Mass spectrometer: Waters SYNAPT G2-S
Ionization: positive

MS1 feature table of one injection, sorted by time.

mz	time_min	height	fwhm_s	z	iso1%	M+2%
300.872	0.34	1.1e2	24	-	-	-
212.902	0.34	8.7e1	9	-	-	-
172.095	0.36	2.1e2	22	-	-	-
213.934	0.36	1.5e2	24	-	-	-
172.976	0.36	1.2e2	6	-	-	-
264.899	0.36	9.7e1	18	-	-	-
276.909	0.37	2.2e2	34	-	-	-
186.921	0.37	1.4e2	7	-	-	-
154.983	0.37	1.1e2	22	-	-	-
229.893	0.37	1.0e2	11	-	-	-
160.915	0.37	8.2e1	8	-	-	-
228.885	0.37	7.8e1	10	-	-	-
180.067	0.37	7.6e1	9	-	-	-
283.047	0.41	2.0e2	12	-	-	-
190.987	0.41	1.6e2	18	-	-	-
191.085	0.41	1.3e2	26	-	-	-
175.131	0.41	1.1e2	26	-	-	-
156.077	0.41	1.1e2	27	-	-	-
242.911	0.42	1.2e2	14	-	-	-
220.936	0.42	1.0e2	20	-	-	-
185.030	0.42	8.9e1	22	-	-	-
262.863	0.42	8.8e1	15	-	-	-
211.918	0.42	7.8e1	6	-	-	-
294.915	0.42	7.5e1	18	-	-	-
200.951	0.44	1.7e2	21	-	-	-
196.133	0.44	1.4e2	27	-	-	-
218.941	0.44	1.3e2	11	-	-	-
158.926	0.44	1.2e2	18	-	-	-
154.978	0.44	1.2e2	8	-	-	-
234.936	0.44	1.1e2	21	-	-	-
141.935	0.44	9.4e1	23	-	-	-
232.962	0.44	8.5e1	9	-	-	-
250.917	0.44	7.6e1	8	-	-	-
249.156	0.46	1.1e2	14	-	-	-
174.933	0.46	1.0e2	8	-	-	-
164.970	0.46	9.6e1	24	-	-	-
320.901	0.46	9.0e1	12	-	-	-
153.953	0.46	8.8e1	11	-	-	-
135.043	0.46	8.4e1	7	-	-	-
256.897	0.49	1.3e2	16	-	-	-
242.923	0.49	1.2e2	18	-	-	-
256.887	0.49	1.1e2	20	-	-	-
108.959	0.49	8.4e1	7	-	-	-
251.121	0.50	1.7e2	23	-	-	-
252.144	0.50	1.1e2	11	-	-	-
180.110	0.50	1.1e2	12	-	-	-
132.102	0.50	8.7e1	20	-	-	-
189.989	0.52	1.4e2	24	-	-	-
258.951	0.52	1.3e2	21	-	-	-
232.956	0.52	1.1e2	15	-	-	-
130.032	0.52	1.0e2	14	-	-	-
173.096	0.52	1.0e2	16	-	-	-
190.946	0.54	1.4e2	35	-	-	-
178.949	0.54	1.0e2	7	-	-	-
130.008	0.54	9.3e1	7	-	-	-
139.051	0.54	8.3e1	19	-	-	-
294.917	0.55	1.3e2	8	-	-	-
210.951	0.55	1.2e2	18	-	-	-
221.160	0.55	1.1e2	18	-	-	-
229.892	0.55	1.0e2	8	-	-	-
158.959	0.55	9.3e1	7	-	-	-
192.918	0.55	9.2e1	6	-	-	-
205.931	0.55	9.2e1	9	-	-	-
212.946	0.55	8.1e1	9	-	-	-
130.981	0.57	2.3e2	6	-	-	-
232.909	0.57	1.5e2	34	-	-	-
176.972	0.57	1.3e2	27	-	-	-
172.974	0.57	1.3e2	6	-	-	-
236.948	0.57	1.2e2	14	-	-	-
160.918	0.57	1.1e2	15	-	-	-
130.159	0.57	1.1e2	6	-	-	-
112.053	0.57	8.7e1	9	-	-	-
365.104	0.59	2.1e2	16	-	-	-
186.924	0.59	1.7e2	26	-	-	-
176.990	0.59	1.2e2	8	-	-	-
208.956	0.59	1.2e2	6	-	-	-
172.995	0.59	1.1e2	12	-	-	-
157.962	0.59	1.1e2	6	-	-	-
171.964	0.59	9.6e1	10	-	-	-
136.951	0.59	7.6e1	9	-	-	-
214.915	0.63	2.2e2	15	-	-	-
185.939	0.63	1.4e2	16	-	-	-
246.109	0.63	1.0e2	14	-	-	-
229.234	0.63	9.3e1	9	-	-	-
274.897	0.65	8.0e1	25	-	-	-
188.924	0.70	2.2e2	10	-	-	-
183.913	0.70	2.1e2	10	-	-	-
176.915	0.70	1.8e2	8	-	-	-
176.949	0.70	1.7e2	8	-	-	-
188.936	0.70	1.5e2	14	-	-	-
166.929	0.70	1.1e2	18	-	-	-
294.849	0.72	2.3e2	5	-	-	-
154.931	0.72	2.2e2	10	-	-	-
250.892	0.72	2.2e2	5	-	-	-
220.936	0.72	2.2e2	10	-	-	-
235.874	0.72	2.2e2	7	-	-	-
379.016	0.72	2.1e2	6	-	-	-
232.922	0.72	2.1e2	7	-	-	-
275.891	0.72	2.1e2	15	-	-	-
300.841	0.72	2.1e2	5	-	-	-
286.886	0.72	2.0e2	8	-	-	-
148.977	0.72	1.9e2	7	-	-	-
300.826	0.72	1.8e2	7	-	-	-
226.924	0.72	1.8e2	9	-	-	-
253.881	0.72	1.8e2	7	-	-	-
274.878	0.72	1.7e2	16	-	-	-
192.912	0.72	1.6e2	10	-	-	-
320.831	0.72	1.6e2	7	-	-	-
294.883	0.72	1.6e2	4	-	-	-
292.862	0.72	1.6e2	10	-	-	-
135.957	0.72	1.5e2	19	-	-	-
241.883	0.72	1.5e2	10	-	-	-
276.895	0.72	1.5e2	11	-	-	-
295.843	0.72	1.5e2	11	-	-	-
228.875	0.72	1.4e2	20	-	-	-
144.958	0.72	1.4e2	7	-	-	-
298.878	0.72	1.4e2	10	-	-	-
188.905	0.72	1.3e2	8	-	-	-
380.794	0.72	1.2e2	12	-	-	-
184.932	0.72	1.1e2	8	-	-	-
244.886	0.72	9.9e1	9	-	-	-
304.855	0.72	9.8e1	13	-	-	-
208.914	0.73	2.3e2	9	-	-	-
237.877	0.73	2.3e2	4	-	-	-
100.932	0.73	2.2e2	6	-	-	-
105.963	0.73	2.2e2	7	-	-	-
220.906	0.73	2.1e2	9	-	-	-
169.925	0.73	2.1e2	7	-	-	-
156.889	0.73	2.1e2	4	-	-	-
197.890	0.73	2.0e2	4	-	-	-
286.893	0.73	2.0e2	12	-	-	-
139.963	0.73	2.0e2	8	-	-	-
258.865	0.73	2.0e2	18	-	-	-
149.952	0.73	1.9e2	7	-	-	-
204.946	0.73	1.9e2	16	-	-	-
148.961	0.73	1.9e2	8	-	-	-
214.893	0.73	1.8e2	7	-	-	-
186.902	0.73	1.8e2	7	-	-	-
102.949	0.73	1.8e2	15	-	-	-
222.899	0.73	1.7e2	6	-	-	-
266.911	0.73	1.6e2	12	-	-	-
235.883	0.73	1.5e2	8	-	-	-
288.892	0.73	1.5e2	9	-	-	-
252.873	0.73	1.5e2	10	-	-	-
237.946	0.73	1.4e2	12	-	-	-
221.935	0.73	1.3e2	11	-	-	-
216.929	0.73	1.3e2	21	-	-	-
284.893	0.75	2.0e2	28	-	-	-
262.860	0.75	2.0e2	9	-	-	-
229.893	0.75	1.9e2	14	-	-	-
308.900	0.75	1.2e2	7	-	-	-
234.913	0.75	1.2e2	13	-	-	-
238.896	0.75	9.8e1	11	-	-	-
141.935	0.78	1.6e2	32	-	-	-
200.975	0.78	1.5e2	12	-	-	-
221.161	0.78	1.4e2	7	-	-	-
304.894	0.80	1.9e2	9	-	-	-
291.889	0.80	1.4e2	7	-	-	-
318.868	0.80	1.0e2	12	-	-	-
282.051	0.80	1.0e2	7	-	-	-
246.109	0.81	2.2e2	10	-	-	-
290.890	0.81	1.6e2	24	-	-	-
273.883	0.81	1.1e2	14	-	-	-
364.849	0.81	1.0e2	5	-	-	-
179.127	0.83	1.5e2	14	-	-	-
160.917	0.83	1.4e2	5	-	-	-
207.985	0.83	8.8e1	9	-	-	-
157.045	0.85	1.8e2	9	-	-	-
190.997	0.85	1.4e2	8	-	-	-
234.933	0.85	1.3e2	5	-	-	-
121.065	0.85	1.2e2	21	-	-	-
174.932	0.85	1.2e2	15	-	-	-
120.011	0.85	1.0e2	12	-	-	-
132.102	0.85	1.0e2	5	-	-	-
208.957	0.85	9.4e1	13	-	-	-
251.123	0.85	8.8e1	6	-	-	-
180.974	0.86	1.8e2	42	-	-	-
197.920	0.86	1.5e2	19	-	-	-
177.956	0.86	1.4e2	19	-	-	-
249.157	0.86	1.3e2	18	-	-	-
232.881	0.86	1.3e2	9	-	-	-
112.052	0.86	9.8e1	7	-	-	-
316.864	0.86	9.6e1	17	-	-	-
213.931	0.86	8.4e1	6	-	-	-
132.979	0.88	1.1e2	20	-	-	-
159.014	0.88	1.0e2	13	-	-	-
220.111	0.90	1.4e2	19	-	-	-
130.159	0.90	1.3e2	32	-	-	-
164.915	0.90	1.1e2	14	-	-	-
175.953	0.90	1.1e2	13	-	-	-
210.973	0.90	9.9e1	10	-	-	-
221.159	0.90	9.0e1	9	-	-	-
156.891	0.90	8.8e1	18	-	-	-
104.963	0.90	8.7e1	9	-	-	-
111.023	0.93	2.0e2	10	-	-	-
170.912	0.93	1.7e2	6	-	-	-
190.942	0.93	1.1e2	7	-	-	-
185.006	0.93	1.1e2	38	-	-	-
212.948	0.93	1.0e2	8	-	-	-
269.917	0.93	9.8e1	15	-	-	-
135.044	0.93	8.0e1	10	-	-	-
212.964	0.94	2.1e2	11	-	-	-
230.929	0.94	1.6e2	27	-	-	-
244.937	0.94	1.6e2	12	-	-	-
178.921	0.94	1.4e2	16	-	-	-
318.861	0.94	1.0e2	11	-	-	-
318.052	0.94	1.0e2	7	-	-	-
216.921	0.94	1.0e2	9	-	-	-
139.988	0.94	8.7e1	6	-	-	-
459.814	0.94	8.5e1	18	-	-	-
176.990	0.96	1.6e2	12	-	-	-
193.943	0.96	1.5e2	7	-	-	-
192.981	0.96	1.3e2	21	-	-	-
316.870	0.96	8.5e1	10	-	-	-
136.922	0.96	8.3e1	10	-	-	-
191.085	0.98	1.8e2	24	-	-	-
114.091	0.98	1.7e2	8	-	-	-
309.203	0.98	1.4e2	35	-	-	-
175.131	0.98	1.4e2	46	-	-	-
171.976	0.98	1.2e2	10	-	-	-
160.974	0.98	1.0e2	13	-	-	-
234.902	0.98	7.6e1	8	-	-	-
299.294	0.99	2.2e2	4	-	-	-
227.176	0.99	1.8e2	50	-	-	-
195.120	0.99	1.5e2	34	-	-	-
355.069	0.99	1.3e2	22	-	-	-
213.160	0.99	1.3e2	61	-	-	-
294.915	0.99	1.1e2	17	-	-	-
270.887	0.99	1.1e2	21	-	-	-
178.986	0.99	1.1e2	13	-	-	-
194.909	1.01	2.0e2	15	-	-	-
176.982	1.01	1.9e2	26	-	-	-
122.929	1.01	1.6e2	6	-	-	-
168.881	1.01	1.6e2	5	-	-	-
190.986	1.01	1.6e2	62	-	-	-
188.890	1.01	1.4e2	6	-	-	-
206.899	1.01	1.3e2	8	-	-	-
151.938	1.01	1.1e2	4	-	-	-
130.933	1.01	9.7e1	8	-	-	-
122.969	1.01	9.6e1	24	-	-	-
240.887	1.01	8.8e1	11	-	-	-
246.885	1.01	7.7e1	7	-	-	-
208.915	1.01	7.4e1	11	-	-	-
365.104	1.03	2.3e2	23	-	-	-
190.994	1.03	2.2e2	30	-	-	-
164.969	1.03	2.0e2	42	-	-	-
236.833	1.03	1.6e2	9	-	-	-
233.072	1.03	1.2e2	24	-	-	-
293.105	1.03	1.2e2	9	-	-	-
171.014	1.03	1.2e2	24	-	-	-
172.978	1.03	9.6e1	7	-	-	-
242.946	1.03	7.8e1	12	-	-	-
212.934	1.04	1.4e2	15	-	-	-
232.954	1.04	1.3e2	9	-	-	-
172.992	1.04	1.1e2	18	-	-	-
230.865	1.04	9.8e1	13	-	-	-
242.921	1.04	9.1e1	15	-	-	-
203.015	1.04	8.9e1	17	-	-	-
119.089	1.07	1.6e2	11	-	-	-
184.992	1.07	1.5e2	14	-	-	-
156.078	1.07	1.1e2	12	-	-	-
250.918	1.07	7.9e1	13	-	-	-
297.082	1.09	2.2e2	9	-	-	-
146.995	1.09	1.6e2	26	-	-	-
159.945	1.09	1.6e2	50	-	-	-
136.989	1.09	1.5e2	65	-	-	-
176.945	1.09	1.4e2	7	-	-	-
102.948	1.09	1.3e2	12	-	-	-
209.928	1.09	1.1e2	27	-	-	-
152.930	1.09	1.0e2	10	-	-	-
318.870	1.09	9.1e1	14	-	-	-
228.948	1.09	7.5e1	7	-	-	-
190.945	1.11	1.7e2	10	-	-	-
113.019	1.11	1.3e2	18	-	-	-
203.004	1.11	1.2e2	34	-	-	-
117.070	1.11	1.1e2	17	-	-	-
304.903	1.11	9.7e1	8	-	-	-
298.884	1.11	9.4e1	8	-	-	-
174.935	1.12	1.5e2	17	-	-	-
244.935	1.12	1.4e2	13	-	-	-
213.935	1.12	1.2e2	8	-	-	-
211.941	1.12	1.0e2	7	-	-	-
160.919	1.12	1.0e2	10	-	-	-
226.159	1.12	9.2e1	7	-	-	-
248.952	1.12	9.1e1	13	-	-	-
221.162	1.12	8.6e1	7	-	-	-
220.865	1.12	8.5e1	7	-	-	-
218.939	1.14	1.3e2	15	-	-	-
176.968	1.14	1.3e2	6	-	-	-
246.110	1.14	1.2e2	12	-	-	-
274.898	1.14	1.2e2	31	-	-	-
264.910	1.14	1.1e2	18	-	-	-
276.907	1.16	1.6e2	33	-	-	-
186.923	1.16	1.3e2	26	-	-	-
245.866	1.16	1.2e2	12	-	-	-
245.078	1.16	1.1e2	4	-	-	-
278.903	1.16	1.0e2	16	-	-	-
184.940	1.16	1.0e2	6	-	-	-
296.863	1.16	7.7e1	15	-	-	-
391.286	1.17	1.6e2	19	-	-	-
371.102	1.17	1.2e2	12	-	-	-
283.048	1.17	1.2e2	25	-	-	-
133.978	1.17	1.1e2	14	-	-	-
190.873	1.17	8.0e1	13	-	-	-
216.930	1.19	1.1e2	8	-	-	-
169.925	1.19	1.1e2	30	-	-	-
258.952	1.19	1.0e2	18	-	-	-
213.888	1.19	8.9e1	20	-	-	-
237.945	1.22	1.5e2	11	-	-	-
184.993	1.22	1.3e2	34	-	-	-
194.940	1.22	1.3e2	5	-	-	-
230.959	1.22	1.0e2	11	-	-	-
234.868	1.22	8.8e1	7	-	-	-
236.848	1.22	8.7e1	11	-	-	-
122.019	1.24	2.3e2	28	-	-	-
136.922	1.24	1.6e2	20	-	-	-
172.151	1.24	1.1e2	13	-	-	-
232.925	1.24	1.1e2	8	-	-	-
192.940	1.25	2.1e2	107	-	-	-
210.949	1.25	1.3e2	44	-	-	-
197.922	1.25	1.3e2	15	-	-	-
214.895	1.25	1.1e2	15	-	-	-
115.965	1.25	1.1e2	10	-	-	-
579.162	1.25	1.0e2	9	-	-	-
238.887	1.25	9.2e1	12	-	-	-
207.984	1.25	8.3e1	6	-	-	-
282.051	1.27	1.4e2	9	-	-	-
235.169	1.27	1.4e2	92	-	-	-
120.011	1.27	1.1e2	20	-	-	-
208.883	1.27	1.0e2	11	-	-	-
203.904	1.27	9.3e1	5	-	-	-
336.876	1.27	8.3e1	12	-	-	-
316.870	1.29	1.3e2	6	-	-	-
242.924	1.29	1.2e2	9	-	-	-
298.881	1.29	1.0e2	29	-	-	-
135.044	1.29	8.0e1	6	-	-	-
226.875	1.30	1.1e2	31	-	-	-
269.917	1.30	1.1e2	8	-	-	-
173.132	1.30	1.0e2	11	-	-	-
185.939	1.30	9.4e1	15	-	-	-
227.961	1.30	8.1e1	6	-	-	-
178.919	1.30	8.0e1	10	-	-	-
212.894	1.30	7.6e1	11	-	-	-
172.993	1.32	1.8e2	35	-	-	-
256.898	1.32	1.3e2	6	-	-	-
176.980	1.32	1.2e2	8	-	-	-
217.119	1.32	9.4e1	8	-	-	-
190.964	1.32	7.9e1	15	-	-	-
135.956	1.34	1.4e2	9	-	-	-
229.892	1.34	1.4e2	23	-	-	-
296.843	1.34	1.2e2	24	-	-	-
111.968	1.34	1.2e2	17	-	-	-
140.980	1.34	9.9e1	10	-	-	-
234.937	1.34	7.5e1	9	-	-	-
120.024	1.37	1.8e2	40	-	-	-
236.877	1.37	9.8e1	7	-	-	-
122.974	1.37	9.1e1	14	-	-	-
272.932	1.37	9.0e1	14	-	-	-
156.077	1.37	7.4e1	17	-	-	-
227.176	1.38	1.8e2	50	-	-	-
203.052	1.38	1.3e2	62	-	-	-
365.107	1.38	1.2e2	15	-	-	-
183.912	1.38	1.1e2	26	-	-	-
318.869	1.38	1.0e2	12	-	-	-
274.893	1.38	9.5e1	14	-	-	-
371.098	1.38	9.3e1	12	-	-	-
244.934	1.40	2.2e2	8	-	-	-
176.972	1.40	1.6e2	17	-	-	-
186.923	1.40	1.6e2	13	-	-	-
154.982	1.40	1.4e2	41	-	-	-
274.897	1.40	1.3e2	7	-	-	-
286.893	1.40	1.3e2	7	-	-	-
188.939	1.40	1.2e2	15	-	-	-
172.957	1.40	1.2e2	10	-	-	-
318.052	1.40	1.2e2	24	-	-	-
224.925	1.40	1.1e2	12	-	-	-
228.946	1.40	1.1e2	13	-	-	-
252.878	1.40	9.0e1	9	-	-	-
230.930	1.42	2.0e2	28	-	-	-
172.952	1.42	1.8e2	30	-	-	-
211.940	1.42	1.4e2	13	-	-	-
264.912	1.42	1.3e2	16	-	-	-
171.978	1.42	1.1e2	24	-	-	-
210.954	1.42	1.1e2	26	-	-	-
139.963	1.42	1.0e2	20	-	-	-
258.886	1.42	9.8e1	7	-	-	-
232.961	1.42	8.1e1	10	-	-	-
270.917	1.43	1.8e2	63	-	-	-
174.950	1.43	1.6e2	14	-	-	-
176.982	1.43	1.6e2	4	-	-	-
430.242	1.43	1.1e2	33	-	-	-
210.973	1.43	1.1e2	21	-	-	-
262.858	1.43	9.7e1	10	-	-	-
217.121	1.43	9.4e1	7	-	-	-
241.881	1.43	8.7e1	9	-	-	-
116.932	1.45	2.0e2	26	-	-	-
198.921	1.45	1.5e2	15	-	-	-
176.915	1.45	1.1e2	12	-	-	-
269.919	1.45	1.1e2	9	-	-	-
179.127	1.45	1.1e2	22	-	-	-
